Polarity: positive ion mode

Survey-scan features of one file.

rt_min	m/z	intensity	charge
3.76	667.853	1.2e1	-
3.76	156.969	9.6e0	-
3.77	186.959	3.3e1	-
3.77	453.188	1.4e1	-
3.78	406.171	3.6e1	-
3.79	318.039	2.2e1	-
3.79	1193.305	1.4e1	-
3.79	629.155	1.0e1	-
3.80	1794.352	2.8e1	1
3.80	583.901	2.6e1	-
3.80	1795.382	2.5e1	-
3.80	634.565	2.1e1	-
3.81	724.067	2.3e1	-
3.81	925.140	2.2e1	-
3.81	610.607	1.1e1	-
3.81	407.167	1.0e1	-
3.82	338.548	3.3e1	-
3.82	177.058	2.3e1	-
3.84	102.015	1.0e1	-
3.85	158.009	2.6e1	-
3.86	408.181	4.7e1	-
3.86	406.171	4.7e1	-
3.86	607.609	4.6e1	-
3.86	130.010	1.0e1	-
3.86	603.135	4.6e1	-
3.87	600.117	3.9e1	-
3.87	564.144	2.6e1	-
3.87	619.106	2.3e1	-
3.87	123.117	1.2e1	-
3.87	159.967	1.0e1	-
3.89	587.140	2.9e1	-
3.89	110.021	1.3e1	-
3.90	145.935	1.1e1	-
3.92	442.148	3.6e1	-
3.92	649.109	2.2e1	-
3.92	158.006	2.0e1	-
3.92	633.146	5.0e1	-
3.92	556.594	1.4e1	-
3.92	263.147	1.3e1	-
3.93	627.161	3.1e1	-
3.93	141.962	2.7e1	-
3.93	662.074	1.9e1	-
3.93	664.569	1.3e1	-
3.93	227.171	1.3e1	-
3.94	447.098	2.0e1	-
3.95	102.018	9.8e0	-
3.96	179.075	1.6e1	-
3.97	325.140	1.8e1	-
3.97	640.284	2.8e1	-
3.97	112.017	1.7e1	-
3.97	143.960	9.6e0	-
3.99	141.965	3.2e1	-
3.99	111.989	1.7e1	-
3.99	100.510	1.1e1	-
4.00	186.961	3.9e1	-
4.00	130.014	1.0e1	-
4.01	110.022	1.2e1	-
4.02	209.158	3.9e1	-
4.03	207.140	2.4e1	-
4.03	158.005	1.8e1	-
4.03	612.169	3.5e1	-
4.03	115.968	1.3e1	-
4.05	330.554	3.7e1	-
4.05	603.108	2.3e1	-
4.05	588.143	2.1e1	-
4.05	246.192	1.4e1	-
4.06	567.645	4.1e1	-
4.06	1520.313	1.9e1	-
4.06	589.121	1.7e1	-
4.07	1131.310	4.7e1	-
4.07	787.612	1.5e1	-
4.08	529.152	1.4e1	-
4.08	597.147	1.3e1	-
4.08	154.989	9.5e0	-
4.08	479.040	4.2e1	-
4.08	293.070	3.6e1	-
4.08	478.572	1.9e1	-
4.08	582.176	1.0e1	-
4.09	787.246	4.4e1	-
4.09	701.113	3.3e1	-
4.10	788.230	1.5e1	-
4.12	431.099	3.3e1	1
4.12	447.095	2.4e1	-
4.12	112.960	1.1e1	-
4.12	115.966	1.0e1	-
4.13	111.984	1.9e1	-
4.13	757.198	1.8e1	-
4.13	169.980	1.2e1	-
4.14	159.102	2.7e1	-
4.14	691.650	1.9e1	-
4.15	603.127	2.4e1	-
4.15	593.611	1.9e1	-
4.15	110.022	1.3e1	-
4.15	618.570	1.3e1	-
4.16	619.076	4.8e1	-
4.16	592.116	3.3e1	-
4.16	141.966	2.9e1	-
4.16	665.082	2.8e1	-
4.16	956.148	2.8e1	-
4.16	330.556	2.7e1	2
4.16	1185.225	1.8e1	-
4.16	642.289	1.2e1	-
4.17	591.615	2.4e1	-
4.17	665.092	2.1e1	-
4.19	551.153	1.4e1	-
4.19	725.168	1.0e1	-
4.20	112.018	1.6e1	-
4.21	111.987	1.8e1	-
4.22	634.231	3.9e1	-
4.22	581.163	1.7e1	-
4.23	158.008	2.1e1	-
4.23	612.166	1.1e1	-
4.24	610.275	2.8e1	-
4.25	141.963	3.7e1	-
4.25	186.964	3.3e1	-
4.25	610.266	2.0e1	-
4.25	145.934	9.7e0	-
4.27	531.065	1.1e1	-
4.28	325.047	2.3e1	2
4.29	646.079	1.7e1	-
4.30	594.163	2.3e1	-
4.30	633.135	2.2e1	-
4.30	648.584	2.1e1	-
4.30	450.214	1.8e1	-
4.30	647.099	1.5e1	-
4.30	154.977	1.2e1	-
4.30	530.058	1.0e1	-
4.31	111.985	2.0e1	-
4.31	581.148	1.2e1	-
4.32	593.153	1.9e1	-
4.33	111.989	1.8e1	-
4.33	110.019	1.3e1	-
4.33	169.983	1.3e1	-
4.35	815.229	1.8e1	-
4.35	817.220	1.2e1	-
4.35	186.960	3.4e1	-
4.35	579.171	2.0e1	-
4.36	332.222	1.7e1	-
4.38	597.190	3.5e1	-
4.38	395.100	3.4e1	-
4.38	536.236	2.1e1	-
4.38	612.159	1.8e1	-
4.39	105.036	4.9e1	-
4.39	811.128	4.2e1	-
4.39	147.049	1.5e1	-
4.40	664.085	2.8e1	-
4.40	756.191	2.2e1	-
4.41	681.115	4.2e1	-
4.41	840.131	3.5e1	-
4.41	663.134	3.1e1	-
4.41	651.623	2.1e1	-
4.41	630.840	1.2e1	-
4.42	801.206	2.8e1	-
4.42	664.111	2.2e1	-
4.42	320.084	1.9e1	-
4.42	648.159	1.6e1	-
4.43	219.108	3.2e1	-
4.44	177.061	1.3e1	-
4.44	155.041	1.2e1	-
4.46	804.422	1.8e1	-
4.47	145.932	1.3e1	-
4.49	736.754	2.3e1	-
4.49	115.970	1.8e1	-
4.49	156.969	1.1e1	-
4.50	737.079	3.0e1	-
4.50	110.022	1.3e1	-
4.51	186.961	3.9e1	-
4.51	803.227	1.2e1	-
4.51	594.174	1.1e1	-
4.52	186.965	3.2e1	-
4.52	682.137	4.7e1	-
4.52	565.155	3.7e1	-
4.52	577.155	2.1e1	-
4.52	171.994	1.1e1	-
4.54	158.006	2.3e1	-
4.57	158.009	2.1e1	-
4.57	112.017	2.0e1	-
4.58	787.210	4.3e1	1
4.58	115.968	1.9e1	-
4.58	102.013	1.0e1	-
4.59	143.118	9.9e0	-
4.60	110.019	1.5e1	-
4.60	114.977	1.4e1	-
4.61	114.968	1.2e1	-
4.62	581.160	3.9e1	-
4.62	363.146	2.4e1	-
4.62	626.190	1.9e1	-
4.63	163.136	3.9e1	-
4.63	102.015	1.2e1	-
4.63	434.026	2.3e1	-
4.64	404.160	1.1e1	-
4.65	137.064	4.2e1	-
4.65	171.997	1.2e1	-
4.65	610.174	1.0e1	-
4.66	544.108	2.2e1	-
4.67	609.202	3.8e1	-
4.67	139.990	1.3e1	-
4.68	609.183	3.7e1	-
4.68	788.204	2.2e1	-
4.68	112.961	1.5e1	-
4.68	148.054	3.3e1	-
4.68	305.990	2.8e1	-
4.68	546.129	1.2e1	-
4.70	263.099	1.5e1	-
4.71	182.977	1.5e1	-
4.71	154.994	1.4e1	-
4.71	169.982	1.2e1	-
4.72	448.105	1.4e1	-
4.73	112.020	2.3e1	-
4.73	735.903	1.3e1	-
4.73	566.164	9.5e0	-
4.74	186.961	3.8e1	1
4.74	437.998	2.1e1	-
4.75	172.000	1.1e1	-
4.76	344.256	2.8e1	-
4.76	112.965	1.5e1	-
4.76	100.509	1.2e1	-
4.77	343.124	2.1e1	-
4.78	577.158	4.3e1	-
4.79	111.985	1.9e1	-
4.79	141.966	3.4e1	-
4.80	625.171	1.6e1	-
4.80	159.967	1.0e1	-
4.83	463.132	1.4e1	-
4.83	758.692	1.4e1	-
4.84	758.359	2.3e1	-
4.84	429.078	2.0e1	-
4.85	165.060	4.2e1	-
4.85	141.963	3.0e1	-
4.85	851.263	1.2e1	-
4.85	812.677	3.0e1	2
4.85	800.203	2.5e1	-
4.85	829.167	1.4e1	-
4.87	770.218	3.8e1	-
4.87	1541.438	3.1e1	-
4.87	827.157	2.8e1	-
4.87	824.625	1.6e1	-
4.87	1564.324	1.4e1	-
4.87	412.567	1.3e1	-
4.87	763.206	1.1e1	-
4.88	826.133	3.8e1	-
4.88	797.670	3.2e1	2
4.88	414.076	2.8e1	-
4.88	1596.355	2.5e1	-
4.88	785.204	2.1e1	-
4.89	649.089	2.8e1	-
4.89	413.074	2.7e1	-
4.89	414.070	1.5e1	-
4.90	141.966	3.7e1	-
4.90	111.989	1.6e1	-
4.90	386.138	1.4e1	-
4.91	301.085	3.4e1	-
4.91	158.006	2.8e1	-
4.92	463.123	3.7e1	-
4.93	111.986	2.1e1	-
4.95	207.073	4.1e1	-
4.96	145.931	1.2e1	-
4.96	117.936	1.0e1	-
4.96	567.180	3.9e1	-
4.96	141.963	3.0e1	-
4.96	581.158	2.4e1	-
4.96	112.965	1.4e1	-
4.96	373.137	1.0e1	-
4.97	624.293	1.7e1	-
4.98	495.136	2.7e1	-
4.98	102.015	1.2e1	-
5.00	159.968	1.6e1	-
5.00	241.889	1.1e1	-
5.01	158.010	2.6e1	-
5.01	741.218	1.5e1	-
5.01	207.101	1.5e1	-
5.01	114.971	1.4e1	-
5.03	569.822	3.4e1	-
5.03	493.138	2.2e1	-
5.03	112.017	2.2e1	-
5.03	565.172	1.3e1	-
5.04	569.313	4.8e1	-
5.04	331.081	3.3e1	-
5.04	115.969	1.9e1	-
5.06	596.279	1.2e1	-
5.07	589.193	2.9e1	-
5.07	596.168	1.2e1	-
5.07	111.986	2.3e1	-
5.07	114.975	1.3e1	-
5.08	689.217	2.0e1	-
5.08	348.091	1.1e1	-
5.09	141.963	3.8e1	-
5.10	158.011	2.5e1	-
5.11	156.970	1.7e1	-
5.11	478.111	1.2e1	-
5.11	595.287	1.1e1	-
5.12	351.080	3.5e1	-
5.12	415.948	1.4e1	-
5.13	115.966	1.9e1	-
5.14	787.222	2.7e1	-
5.14	236.944	1.0e1	-
5.17	800.195	2.3e1	-
5.17	169.983	1.3e1	-
5.18	158.003	2.4e1	-
5.18	588.326	2.0e1	-
5.18	154.999	1.1e1	-
5.18	100.511	1.2e1	-
5.19	601.185	3.0e1	-
5.20	503.198	4.7e1	-
5.20	478.298	1.4e1	-
5.20	565.154	1.0e1	-
5.23	355.104	3.8e1	-
5.23	263.980	3.3e1	-
5.23	123.047	2.0e1	-
5.23	100.507	1.1e1	-
5.23	117.939	9.4e0	-
5.26	858.192	3.2e1	-
5.29	546.048	2.2e1	-
5.29	731.253	1.0e1	-
5.29	1530.318	3.4e1	-
5.29	1352.353	1.5e1	-
5.29	101.059	1.0e1	-
5.30	633.087	3.1e1	-
5.30	114.973	1.4e1	-
5.30	689.216	1.4e1	-
5.30	159.968	1.2e1	-
5.31	301.077	1.1e1	-
5.32	141.962	3.4e1	-
5.32	130.009	1.2e1	-
5.33	465.128	1.8e1	-
5.34	139.994	1.2e1	-
5.34	351.080	4.5e1	-
5.34	112.958	9.6e0	-
5.35	133.104	3.8e1	-
5.35	137.100	1.6e1	-
5.36	801.232	1.7e1	-
5.37	141.966	3.9e1	-
5.39	186.960	3.8e1	1
5.39	102.015	1.0e1	-
5.40	154.997	1.8e1	-
5.40	241.887	1.0e1	-
5.40	835.276	3.4e1	-
5.40	836.263	1.3e1	-
5.41	110.021	1.7e1	-
5.41	449.114	1.4e1	-
5.43	520.246	2.1e1	-
5.43	159.969	1.4e1	-
5.44	186.962	4.7e1	-
5.45	141.965	3.9e1	-
5.45	158.005	1.9e1	-
5.46	492.129	1.5e1	-
5.46	102.013	1.4e1	-
5.47	491.124	2.4e1	-
5.47	169.984	2.0e1	-
5.49	111.988	2.3e1	-
5.49	741.213	1.3e1	-
5.51	141.965	3.9e1	-
5.52	963.287	2.7e1	-
5.52	172.002	1.5e1	-
5.53	671.205	3.4e1	-
5.53	771.223	2.5e1	-
5.53	711.217	1.7e1	-
5.53	964.276	1.2e1	-
5.54	491.130	2.8e1	-
5.55	112.962	1.5e1	-
5.56	241.887	1.0e1	-
5.57	115.967	1.8e1	-
5.61	111.984	2.8e1	-
5.61	130.009	1.2e1	-
5.61	182.999	1.0e1	-
5.64	720.237	3.5e1	-
5.64	149.957	1.2e1	-
5.65	599.306	3.8e1	-
5.65	145.935	1.7e1	-
5.65	890.577	1.1e1	-
5.67	803.238	5.0e1	-
5.67	771.253	3.0e1	-
5.67	766.307	1.7e1	-
5.67	110.019	1.9e1	-
5.67	177.063	1.6e1	-
5.68	117.965	1.1e1	-
5.68	143.968	1.0e1	-
5.69	139.987	1.1e1	-
5.70	154.997	2.2e1	-
5.70	156.969	1.1e1	-
5.71	741.202	1.8e1	-
5.72	111.990	2.1e1	-
5.72	788.146	1.4e1	-
5.72	130.011	1.2e1	-
5.74	100.511	1.7e1	-
5.74	159.972	1.5e1	-
5.74	171.998	1.3e1	-
5.74	156.973	1.2e1	-
5.75	172.002	1.0e1	-
5.78	115.969	1.5e1	-
5.78	112.966	1.2e1	-
5.80	659.176	1.4e1	-
5.81	158.008	2.7e1	-
5.81	111.988	2.3e1	-
5.81	1572.064	1.7e1	-
5.81	241.889	1.0e1	-
5.83	1310.258	1.8e1	-
5.84	102.016	1.3e1	-
5.86	139.993	1.6e1	-
5.87	141.964	3.8e1	-
